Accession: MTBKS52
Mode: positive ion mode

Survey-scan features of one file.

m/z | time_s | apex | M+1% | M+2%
351.839 | 1073 | 1.7e1 | - | -
436.706 | 1073 | 1.3e1 | - | -
422.784 | 1073 | 1.2e1 | - | -
131.932 | 1074 | 5.5e1 | - | -
172.955 | 1074 | 5.4e1 | - | -
174.959 | 1074 | 3.4e1 | - | -
429.738 | 1074 | 3.4e1 | - | -
358.812 | 1074 | 4.8e1 | - | -
425.760 | 1074 | 4.7e1 | - | -
131.929 | 1074 | 4.7e1 | - | -
199.978 | 1074 | 3.7e1 | - | -
137.985 | 1075 | 3.2e1 | - | -
275.887 | 1075 | 5.3e1 | - | -
156.968 | 1075 | 4.7e1 | - | -
420.782 | 1075 | 4.4e1 | - | -
246.862 | 1076 | 3.3e1 | - | -
271.895 | 1076 | 2.9e1 | - | -
110.518 | 1076 | 2.9e1 | - | -
149.952 | 1076 | 4.1e1 | - | -
363.800 | 1076 | 1.9e1 | - | -
416.746 | 1076 | 1.4e1 | - | -
112.518 | 1076 | 1.1e1 | - | -
145.932 | 1077 | 3.9e1 | - | -
408.778 | 1077 | 3.8e1 | - | -
117.934 | 1077 | 3.2e1 | - | -
391.773 | 1077 | 1.3e1 | - | -
109.019 | 1078 | 1.7e1 | - | -
383.817 | 1078 | 1.4e1 | - | -
236.944 | 1078 | 3.2e1 | - | -
136.461 | 1078 | 1.5e1 | - | -
468.756 | 1078 | 1.3e1 | - | -
122.965 | 1078 | 1.3e1 | - | -
385.825 | 1079 | 4.9e1 | - | -
144.982 | 1079 | 3.1e1 | - | -
146.975 | 1079 | 2.5e1 | - | -
455.763 | 1079 | 3.2e1 | - | -
350.860 | 1079 | 3.1e1 | - | -
230.889 | 1079 | 1.6e1 | - | -
187.955 | 1079 | 1.4e1 | - | -
191.927 | 1079 | 1.2e1 | - | -
575.667 | 1079 | 1.1e1 | - | -
310.847 | 1080 | 4.7e1 | - | -
455.769 | 1080 | 3.0e1 | - | -
145.978 | 1080 | 1.7e1 | - | -
148.966 | 1080 | 1.0e1 | - | -
223.907 | 1080 | 2.0e1 | - | -
172.954 | 1080 | 1.6e1 | - | -
173.949 | 1080 | 1.4e1 | - | -
457.763 | 1080 | 1.2e1 | - | -
176.973 | 1080 | 1.1e1 | - | -
133.970 | 1081 | 2.7e1 | - | -
185.916 | 1081 | 1.7e1 | - | -
225.896 | 1081 | 1.5e1 | - | -
597.637 | 1081 | 1.1e1 | - | -
338.841 | 1081 | 5.0e1 | - | -
185.961 | 1081 | 4.5e1 | - | -
210.922 | 1081 | 4.2e1 | - | -
115.966 | 1081 | 3.8e1 | - | -
156.965 | 1081 | 2.7e1 | - | -
238.930 | 1081 | 1.2e1 | - | -
498.682 | 1081 | 1.2e1 | - | -
186.417 | 1081 | 1.1e1 | - | -
125.470 | 1082 | 2.3e1 | - | -
249.385 | 1082 | 2.1e1 | - | -
412.749 | 1082 | 2.1e1 | - | -
414.741 | 1082 | 5.3e1 | 41 | -
137.984 | 1082 | 1.6e1 | - | -
456.753 | 1082 | 1.1e1 | - | -
124.960 | 1082 | 1.1e1 | - | -
208.941 | 1082 | 1.0e1 | - | -
139.964 | 1083 | 5.2e1 | - | -
305.870 | 1083 | 4.5e1 | - | -
145.933 | 1083 | 3.8e1 | - | -
117.937 | 1083 | 2.4e1 | - | -
451.785 | 1083 | 1.9e1 | - | -
103.955 | 1083 | 1.1e1 | - | -
503.757 | 1083 | 1.7e1 | - | -
386.826 | 1084 | 3.2e1 | - | -
410.768 | 1084 | 2.8e1 | - | -
363.796 | 1084 | 1.9e1 | - | -
260.878 | 1084 | 1.5e1 | - | -
136.461 | 1084 | 1.5e1 | - | -
174.450 | 1084 | 1.3e1 | - | -
145.982 | 1084 | 1.0e1 | - | -
223.910 | 1084 | 3.0e1 | - | -
146.977 | 1084 | 1.9e1 | - | -
112.959 | 1085 | 4.5e1 | - | -
134.476 | 1085 | 1.4e1 | - | -
159.968 | 1086 | 5.7e1 | - | -
275.888 | 1086 | 2.7e1 | - | -
156.969 | 1086 | 2.6e1 | - | -
293.842 | 1086 | 5.5e1 | - | -
339.839 | 1086 | 1.5e1 | - | -
306.865 | 1087 | 1.7e1 | - | -
578.643 | 1087 | 1.2e1 | - | -
165.446 | 1087 | 4.7e1 | - | -
363.786 | 1087 | 3.4e1 | - | -
104.955 | 1087 | 1.0e1 | - | -
115.964 | 1088 | 3.6e1 | - | -
131.973 | 1088 | 1.7e1 | - | -
457.740 | 1088 | 1.5e1 | - | -
603.610 | 1088 | 1.4e1 | - | -
310.845 | 1088 | 4.5e1 | - | -
112.954 | 1088 | 3.0e1 | - | -
259.880 | 1088 | 2.6e1 | - | -
126.970 | 1088 | 1.6e1 | - | -
144.934 | 1088 | 1.5e1 | - | -
293.847 | 1089 | 5.2e1 | - | -
304.888 | 1089 | 2.0e1 | - | -
288.905 | 1089 | 1.3e1 | - | -
184.984 | 1089 | 1.6e1 | - | -
149.953 | 1089 | 1.5e1 | - | -
309.840 | 1089 | 1.5e1 | - | -
217.856 | 1089 | 1.4e1 | - | -
131.927 | 1089 | 1.3e1 | - | -
203.394 | 1089 | 1.0e1 | - | -
416.752 | 1090 | 1.2e1 | - | -
127.453 | 1090 | 1.0e1 | - | -
412.758 | 1090 | 9.7e0 | - | -
234.948 | 1091 | 4.7e1 | - | -
140.960 | 1091 | 2.2e1 | - | -
185.959 | 1091 | 2.2e1 | - | -
210.922 | 1091 | 1.4e1 | - | -
131.967 | 1091 | 1.8e1 | - | -
166.444 | 1091 | 1.4e1 | - | -
369.749 | 1091 | 1.2e1 | - | -
117.958 | 1092 | 2.0e1 | - | -
144.933 | 1092 | 1.9e1 | - | -
140.956 | 1093 | 2.3e1 | - | -
263.866 | 1093 | 3.3e1 | - | -
117.935 | 1093 | 2.1e1 | - | -
318.790 | 1093 | 1.7e1 | - | -
236.941 | 1093 | 1.6e1 | - | -
234.944 | 1094 | 4.1e1 | - | -
145.931 | 1094 | 3.6e1 | - | -
363.795 | 1094 | 3.4e1 | - | -
248.862 | 1094 | 1.3e1 | - | -
143.960 | 1094 | 5.0e1 | - | -
408.785 | 1094 | 3.6e1 | - | -
244.866 | 1094 | 1.6e1 | - | -
235.873 | 1094 | 1.1e1 | - | -
415.740 | 1095 | 1.7e1 | - | -
256.890 | 1095 | 1.7e1 | 30 | -
263.861 | 1095 | 3.4e1 | - | -
126.962 | 1095 | 2.1e1 | - | -
385.819 | 1095 | 1.4e1 | - | -
183.986 | 1096 | 9.6e0 | - | -
275.884 | 1096 | 2.1e1 | - | -
112.016 | 1097 | 1.1e1 | - | -
363.786 | 1097 | 2.6e1 | - | -
412.748 | 1097 | 1.1e1 | - | -
153.947 | 1098 | 1.5e1 | - | -
275.894 | 1098 | 1.4e1 | - | -
140.956 | 1099 | 1.9e1 | - | -
112.957 | 1099 | 2.2e1 | - | -
100.935 | 1100 | 1.3e1 | - | -
263.868 | 1101 | 3.2e1 | - | -
415.758 | 1101 | 1.4e1 | - | -
210.921 | 1101 | 1.1e1 | - | -
234.948 | 1102 | 2.6e1 | - | -
140.953 | 1103 | 1.2e1 | - | -
414.741 | 1103 | 2.7e1 | - | -
112.960 | 1104 | 2.8e1 | - | -
195.919 | 1104 | 1.5e1 | - | -
156.965 | 1105 | 1.2e1 | - | -
135.946 | 1105 | 1.6e1 | - | -
275.886 | 1105 | 1.3e1 | - | -
103.958 | 1106 | 1.0e1 | - | -
241.884 | 1107 | 1.8e1 | - | -
236.941 | 1107 | 1.2e1 | - | -
111.024 | 1108 | 1.4e1 | - | -
186.958 | 1109 | 4.6e1 | - | -
159.967 | 1109 | 3.3e1 | - | -
259.894 | 1109 | 1.3e1 | - | -
236.947 | 1109 | 1.1e1 | - | -
107.952 | 1112 | 1.7e1 | - | -
135.946 | 1113 | 2.7e1 | - | -
139.023 | 1113 | 1.1e1 | - | -
193.922 | 1114 | 3.3e1 | - | -
159.967 | 1114 | 2.7e1 | - | -
111.025 | 1114 | 1.2e1 | - | -
139.963 | 1115 | 3.8e1 | - | -
143.961 | 1115 | 3.1e1 | - | -
303.883 | 1115 | 1.2e1 | - | -
163.942 | 1116 | 1.9e1 | - | -
235.874 | 1116 | 1.3e1 | - | -
111.971 | 1118 | 1.6e1 | - | -
137.966 | 1118 | 1.0e1 | - | -
100.932 | 1119 | 2.3e1 | - | -
146.939 | 1119 | 2.2e1 | - | -
107.949 | 1119 | 2.0e1 | - | -
145.960 | 1120 | 1.6e1 | - | -
112.958 | 1120 | 1.0e1 | - | -
235.868 | 1121 | 1.2e1 | - | -
246.864 | 1122 | 2.5e1 | - | -
146.935 | 1122 | 2.4e1 | - | -
275.881 | 1122 | 9.7e0 | - | -
117.935 | 1123 | 3.9e1 | - | -
193.923 | 1123 | 2.7e1 | - | -
112.954 | 1123 | 1.2e1 | - | -
